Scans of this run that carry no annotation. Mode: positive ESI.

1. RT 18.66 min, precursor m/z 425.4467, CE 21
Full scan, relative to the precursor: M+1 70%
m/e | Relative
:-: | :-:
53.065 | 85
92.010 | 88
196.252 | 87
200.213 | 86
239.296 | 94
264.783 | 87
292.207 | 100
312.967 | 94
325.332 | 92

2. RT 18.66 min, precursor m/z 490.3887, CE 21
m/e | Relative
:-: | :-:
68.036 | 25
74.079 | 27
100.112 | 100
124.912 | 24
140.819 | 26
224.832 | 27
266.908 | 26
293.263 | 30

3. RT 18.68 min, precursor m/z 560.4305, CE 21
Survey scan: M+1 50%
m/e | Relative
:-: | :-:
63.891 | 46
82.909 | 48
97.894 | 53
111.071 | 55
160.209 | 52
170.154 | 100
171.977 | 48
292.806 | 54
479.835 | 55
489.498 | 51

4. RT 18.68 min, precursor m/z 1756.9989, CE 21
m/e | Relative
:-: | :-:
151.718 | 74
407.273 | 83
503.894 | 100
710.107 | 79
1188.818 | 94
1356.711 | 88
1745.968 | 85

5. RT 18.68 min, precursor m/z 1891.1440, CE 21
m/e | Relative
:-: | :-:
167.528 | 74
168.730 | 65
175.491 | 70
224.863 | 72
366.709 | 69
441.150 | 72
625.172 | 73
925.106 | 83
1001.226 | 59
1778.039 | 100

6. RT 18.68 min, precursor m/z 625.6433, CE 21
m/e | Relative
:-: | :-:
180.969 | 21
183.116 | 21
218.971 | 20
239.096 | 25
275.162 | 22
332.653 | 25
350.871 | 21
393.761 | 24
513.258 | 48
566.570 | 32
569.320 | 41
625.642 | 100

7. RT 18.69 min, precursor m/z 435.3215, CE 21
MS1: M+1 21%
m/e | Relative
:-: | :-:
106.865 | 17
269.811 | 19
281.250 | 20
323.920 | 18
367.766 | 17
435.326 | 100

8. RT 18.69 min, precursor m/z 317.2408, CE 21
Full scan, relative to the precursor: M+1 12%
m/e | Relative
:-: | :-:
51.760 | 9
81.590 | 9
102.128 | 100
136.248 | 8
169.613 | 8
175.547 | 9
235.731 | 10

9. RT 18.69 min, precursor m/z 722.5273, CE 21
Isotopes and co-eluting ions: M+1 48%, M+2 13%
m/e | Relative
:-: | :-:
100.995 | 3
201.068 | 3
235.823 | 2
374.884 | 2
495.265 | 11
551.327 | 22
607.390 | 28
624.655 | 3
663.454 | 32
722.527 | 100

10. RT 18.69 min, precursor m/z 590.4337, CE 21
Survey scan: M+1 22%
m/e | Relative
:-: | :-:
89.036 | 14
102.128 | 100
190.125 | 14
192.946 | 16
249.840 | 13
359.360 | 14
420.441 | 15
453.844 | 16
590.431 | 30

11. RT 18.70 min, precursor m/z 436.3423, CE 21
m/e | Relative
:-: | :-:
60.081 | 85
79.073 | 89
90.084 | 100
91.955 | 87
237.829 | 82
240.287 | 83
323.145 | 79
376.664 | 96

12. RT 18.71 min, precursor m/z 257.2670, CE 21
m/e | Relative
:-: | :-:
52.075 | 1
113.881 | 1
124.855 | 1
195.013 | 3
196.005 | 2
208.099 | 1
257.267 | 100

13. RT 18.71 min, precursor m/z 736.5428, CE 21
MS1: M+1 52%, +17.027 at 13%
m/e | Relative
:-: | :-:
328.056 | 4
408.824 | 3
473.357 | 3
495.266 | 4
551.325 | 9
554.915 | 3
573.471 | 3
603.922 | 4
607.390 | 11
663.453 | 14
736.543 | 100

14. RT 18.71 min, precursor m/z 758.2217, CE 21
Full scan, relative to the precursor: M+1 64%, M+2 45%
m/e | Relative
:-: | :-:
80.924 | 3
129.978 | 3
149.045 | 11
185.977 | 3
221.085 | 4
239.095 | 7
281.052 | 18
299.062 | 36
341.018 | 9
355.070 | 12
359.029 | 17
382.866 | 4
415.036 | 18
429.089 | 14
503.108 | 12
758.222 | 100

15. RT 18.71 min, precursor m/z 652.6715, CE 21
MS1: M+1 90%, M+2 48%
m/e | Relative
:-: | :-:
88.112 | 100
98.913 | 7
119.076 | 6
175.151 | 7
225.055 | 7
240.045 | 8
247.857 | 7
337.072 | 6
565.564 | 16
652.672 | 32

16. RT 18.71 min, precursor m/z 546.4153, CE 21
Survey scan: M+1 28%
m/e | Relative
:-: | :-:
72.072 | 37
97.954 | 34
109.916 | 43
156.138 | 100
169.896 | 35
171.894 | 36
186.968 | 39
197.882 | 35
228.880 | 35
246.237 | 38
362.338 | 45
488.164 | 35

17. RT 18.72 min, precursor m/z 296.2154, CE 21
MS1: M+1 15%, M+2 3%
m/e | Relative
:-: | :-:
125.107 | 24
207.186 | 50
296.215 | 100

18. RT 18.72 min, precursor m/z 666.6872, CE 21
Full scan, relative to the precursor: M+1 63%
m/e | Relative
:-: | :-:
102.128 | 100
161.130 | 5
189.800 | 6
314.055 | 6
554.337 | 5
560.331 | 6
565.568 | 16
666.688 | 21

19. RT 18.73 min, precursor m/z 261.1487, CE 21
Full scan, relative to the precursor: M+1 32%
m/e | Relative
:-: | :-:
50.026 | 100

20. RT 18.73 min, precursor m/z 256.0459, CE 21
m/e | Relative
:-: | :-:
125.107 | 11
174.105 | 8
194.009 | 64
256.046 | 100

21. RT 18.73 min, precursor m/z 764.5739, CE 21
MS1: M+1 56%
m/e | Relative
:-: | :-:
102.128 | 100
764.574 | 37

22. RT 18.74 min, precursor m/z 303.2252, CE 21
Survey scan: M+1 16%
m/e | Relative
:-: | :-:
50.484 | 5
51.274 | 5
51.440 | 6
55.458 | 6
60.229 | 6
61.360 | 6
68.402 | 6
73.629 | 5
88.112 | 10
94.741 | 6
102.128 | 100
102.456 | 7
149.736 | 6
163.336 | 6
188.445 | 6
220.614 | 6

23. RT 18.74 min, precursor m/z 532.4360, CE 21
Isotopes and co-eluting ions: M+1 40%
m/e | Relative
:-: | :-:
64.909 | 27
142.123 | 100
410.190 | 31
424.967 | 29
426.921 | 36

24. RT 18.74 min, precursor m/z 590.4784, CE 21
m/e | Relative
:-: | :-:
62.886 | 11
102.128 | 100
119.972 | 11
126.060 | 16
166.846 | 12
307.772 | 11
421.281 | 15
448.962 | 12
559.003 | 11

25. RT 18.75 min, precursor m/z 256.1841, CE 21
m/e | Relative
:-: | :-:
125.107 | 1
194.009 | 4
256.184 | 100

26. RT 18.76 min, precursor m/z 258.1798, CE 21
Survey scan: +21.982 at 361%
m/e | Relative
:-: | :-:
61.996 | 3
142.866 | 3
144.042 | 3
196.004 | 11
250.787 | 4
258.179 | 100

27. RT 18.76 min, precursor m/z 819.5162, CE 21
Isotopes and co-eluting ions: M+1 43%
m/e | Relative
:-: | :-:
135.843 | 57
146.079 | 63
156.175 | 100
211.071 | 64
225.216 | 55
260.091 | 52
373.858 | 65
397.683 | 59
429.240 | 61
449.523 | 59
461.115 | 62
474.092 | 67
484.233 | 66
599.620 | 62

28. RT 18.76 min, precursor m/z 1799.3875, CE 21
m/e | Relative
:-: | :-:
174.775 | 76
197.125 | 79
203.029 | 74
210.180 | 85
378.625 | 81
390.541 | 87
775.204 | 93
796.533 | 94
1035.940 | 84
1131.106 | 88
1291.788 | 100
1313.817 | 93

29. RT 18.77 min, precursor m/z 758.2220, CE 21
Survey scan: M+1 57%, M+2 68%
m/e | Relative
:-: | :-:
122.112 | 27
149.045 | 63
221.084 | 44
239.095 | 44
263.799 | 27
281.051 | 39
282.053 | 41
283.050 | 32
299.062 | 100
301.059 | 58
341.015 | 31
345.976 | 30
357.068 | 40
417.037 | 52
431.087 | 52
469.125 | 32
504.103 | 42
505.105 | 61
596.942 | 34
703.460 | 30

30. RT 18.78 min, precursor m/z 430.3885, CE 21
m/e | Relative
:-: | :-:
60.081 | 22
64.978 | 15
65.993 | 8
71.013 | 7
88.078 | 8
94.011 | 7
98.984 | 11
104.890 | 7
158.964 | 100
279.768 | 7
349.335 | 8
387.465 | 9

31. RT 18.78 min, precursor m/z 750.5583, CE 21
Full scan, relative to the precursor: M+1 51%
m/e | Relative
:-: | :-:
88.112 | 100
750.558 | 60

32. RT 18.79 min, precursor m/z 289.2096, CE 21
m/e | Relative
:-: | :-:
85.638 | 13
88.112 | 100
92.490 | 12
93.979 | 12
98.160 | 11
150.580 | 11
185.417 | 14
208.694 | 13
224.608 | 12

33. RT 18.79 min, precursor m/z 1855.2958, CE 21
m/e | Relative
:-: | :-:
162.935 | 80
173.996 | 100
228.806 | 82
317.769 | 82
834.784 | 86
1030.046 | 90
1328.896 | 86

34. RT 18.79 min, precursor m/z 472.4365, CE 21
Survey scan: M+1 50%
m/e | Relative
:-: | :-:
56.939 | 38
102.128 | 100
132.135 | 37
219.791 | 36
379.934 | 37
445.717 | 36
452.280 | 37

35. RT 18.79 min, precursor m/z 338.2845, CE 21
m/e | Relative
:-: | :-:
256.263 | 84
303.304 | 6
321.315 | 14
338.286 | 100

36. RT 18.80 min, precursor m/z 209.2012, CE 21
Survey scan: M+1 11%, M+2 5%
m/e | Relative
:-: | :-:
149.023 | 4
167.034 | 1
209.201 | 100

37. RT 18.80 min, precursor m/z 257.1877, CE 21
m/e | Relative
:-: | :-:
52.914 | 1
76.053 | 1
92.090 | 1
128.981 | 1
195.013 | 2
196.004 | 2
199.940 | 1
257.187 | 100

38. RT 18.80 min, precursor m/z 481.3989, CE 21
m/e | Relative
:-: | :-:
73.013 | 8
77.958 | 8
88.112 | 13
89.115 | 9
111.940 | 8
112.143 | 7
158.964 | 9
220.205 | 7
290.154 | 8
304.187 | 9
318.793 | 18
363.790 | 100
381.801 | 38
422.839 | 26

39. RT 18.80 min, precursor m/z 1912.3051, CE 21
m/e | Relative
:-: | :-:
159.435 | 77
327.132 | 79
358.771 | 91
402.241 | 80
441.181 | 100
713.449 | 83
766.610 | 94
1004.987 | 86
1148.858 | 85
1266.124 | 83
1282.615 | 91
1307.264 | 87
1898.271 | 100

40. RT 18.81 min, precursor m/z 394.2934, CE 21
m/e | Relative
:-: | :-:
61.076 | 30
90.086 | 30
148.939 | 25
150.027 | 51
158.894 | 28
209.117 | 100

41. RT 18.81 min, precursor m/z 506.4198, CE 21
m/e | Relative
:-: | :-:
102.128 | 88
107.083 | 55
202.090 | 100
223.822 | 55
409.900 | 63
490.217 | 64

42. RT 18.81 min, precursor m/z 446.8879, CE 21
m/e | Relative
:-: | :-:
108.882 | 21
149.024 | 66
157.111 | 20
167.034 | 25
174.938 | 35
203.086 | 100
221.000 | 24
261.088 | 22
357.243 | 25

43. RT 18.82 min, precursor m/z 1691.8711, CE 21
m/e | Relative
:-: | :-:
214.964 | 100
234.785 | 89
244.049 | 99
442.368 | 89
851.348 | 91
1190.206 | 92
1238.759 | 100
1479.475 | 96

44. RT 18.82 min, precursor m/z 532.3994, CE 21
m/e | Relative
:-: | :-:
64.038 | 18
142.122 | 100
166.180 | 20
216.118 | 22
431.211 | 21
511.997 | 18

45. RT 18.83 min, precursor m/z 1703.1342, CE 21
m/e | Relative
:-: | :-:
202.135 | 95
227.668 | 90
320.014 | 92
406.212 | 100
621.035 | 95
685.200 | 100
1494.124 | 96

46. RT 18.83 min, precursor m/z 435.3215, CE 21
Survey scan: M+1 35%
m/e | Relative
:-: | :-:
68.031 | 43
77.951 | 35
81.082 | 35
82.063 | 39
238.065 | 41
311.980 | 39
419.005 | 36
424.887 | 38
435.326 | 100

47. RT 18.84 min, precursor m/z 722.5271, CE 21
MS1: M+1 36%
m/e | Relative
:-: | :-:
135.950 | 3
203.155 | 2
216.987 | 2
351.758 | 2
388.224 | 3
495.265 | 11
551.327 | 21
556.015 | 2
607.390 | 30
608.393 | 5
663.453 | 31
664.457 | 3
678.499 | 3
722.527 | 100

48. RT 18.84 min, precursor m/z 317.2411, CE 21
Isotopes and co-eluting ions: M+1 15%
m/e | Relative
:-: | :-:
72.966 | 7
102.128 | 100
157.825 | 7

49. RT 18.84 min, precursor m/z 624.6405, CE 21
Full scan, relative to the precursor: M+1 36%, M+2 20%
m/e | Relative
:-: | :-:
88.112 | 100
127.910 | 7
144.110 | 7
156.113 | 7
158.965 | 8
175.126 | 7
212.798 | 6
225.044 | 7
235.071 | 7
239.095 | 11
261.184 | 7
271.301 | 7
498.483 | 7
565.566 | 22
624.637 | 59

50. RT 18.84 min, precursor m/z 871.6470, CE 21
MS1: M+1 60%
m/e | Relative
:-: | :-:
110.136 | 8
191.818 | 9
209.201 | 100
245.799 | 9
319.223 | 8
364.799 | 8
578.135 | 9

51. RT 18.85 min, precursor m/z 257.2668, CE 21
m/e | Relative
:-: | :-:
67.047 | 1
181.885 | 1
195.012 | 3
196.005 | 1
257.267 | 100

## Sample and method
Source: Homo sapiens; human cytomegalovirus
MS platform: Thermo Orbitrap Exploris 240
Run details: treatment: HCMV infection with vehicle (water); material: cultured primary fibroblast cells; method: positive mode, reversed phase C18; strain: primary human foreskin fibroblasts (HFF); time: 72 hours post infection; sample source: Primary human fibroblast cells (HFF)
Data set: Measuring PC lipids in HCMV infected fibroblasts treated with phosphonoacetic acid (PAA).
